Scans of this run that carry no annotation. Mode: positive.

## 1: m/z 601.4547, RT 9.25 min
{"mz_values": [90.974, 158.963, 190.921, 200.948, 216.916, 226.949, 284.807, 326.889, 598.032, 598.395, 598.896, 599.400, 599.903, 601.456], "intensity_values": [4, 4, 3, 23, 3, 4, 2, 2, 3, 16, 20, 8, 3, 100]}

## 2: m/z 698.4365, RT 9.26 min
{"mz_values": [158.960, 200.949, 226.947, 227.197, 228.201, 362.922, 661.409, 664.432, 664.931, 674.745, 675.081, 675.418, 695.423, 698.438], "intensity_values": [3, 2, 13, 6, 2, 1, 2, 2, 2, 3, 2, 2, 1, 100]}

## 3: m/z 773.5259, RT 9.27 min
{"mz_values": [200.949, 226.949, 773.526], "intensity_values": [1, 2, 100]}

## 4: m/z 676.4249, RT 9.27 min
{"mz_values": [158.960, 200.949, 227.197, 336.920, 404.904, 656.409, 674.743, 676.425], "intensity_values": [1, 6, 5, 1, 1, 1, 4, 100]}

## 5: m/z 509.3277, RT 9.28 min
{"mz_values": [88.074, 184.885, 242.837, 256.259, 257.266, 274.275, 283.259, 509.324], "intensity_values": [14, 24, 15, 70, 16, 14, 100, 29]}

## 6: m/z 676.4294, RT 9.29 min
{"mz_values": [158.964, 200.950, 226.948, 227.198, 228.201, 336.920, 639.392, 642.424, 656.078, 656.404, 656.737, 673.417, 674.748, 676.430], "intensity_values": [1, 13, 1, 6, 2, 3, 1, 1, 1, 2, 1, 1, 5, 100]}

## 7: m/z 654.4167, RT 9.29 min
{"mz_values": [227.199, 228.203, 654.417], "intensity_values": [5, 1, 100]}

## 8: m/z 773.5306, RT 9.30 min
{"mz_values": [90.976, 158.963, 200.951, 226.948, 242.936, 336.924, 362.923, 368.882, 430.912, 654.424, 742.460, 742.964, 748.117, 773.530], "intensity_values": [7, 15, 14, 39, 4, 5, 7, 4, 4, 5, 5, 4, 5, 100]}

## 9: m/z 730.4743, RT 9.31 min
{"mz_values": [226.952, 704.430], "intensity_values": [100, 94]}

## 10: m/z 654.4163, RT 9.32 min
{"mz_values": [158.960, 227.198, 228.202, 654.416], "intensity_values": [1, 4, 1, 100]}

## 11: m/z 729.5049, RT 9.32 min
{"mz_values": [158.962, 226.948, 252.871, 320.859, 727.456, 729.504], "intensity_values": [1, 1, 1, 1, 1, 100]}

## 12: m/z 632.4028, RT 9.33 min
{"mz_values": [226.950, 227.198, 228.202, 612.047, 632.403], "intensity_values": [1, 4, 1, 1, 100]}

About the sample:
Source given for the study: Marine Sediment
Acquired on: impact
Run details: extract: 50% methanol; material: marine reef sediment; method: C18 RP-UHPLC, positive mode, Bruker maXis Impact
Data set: SEED Sediment Samples Dec 2018
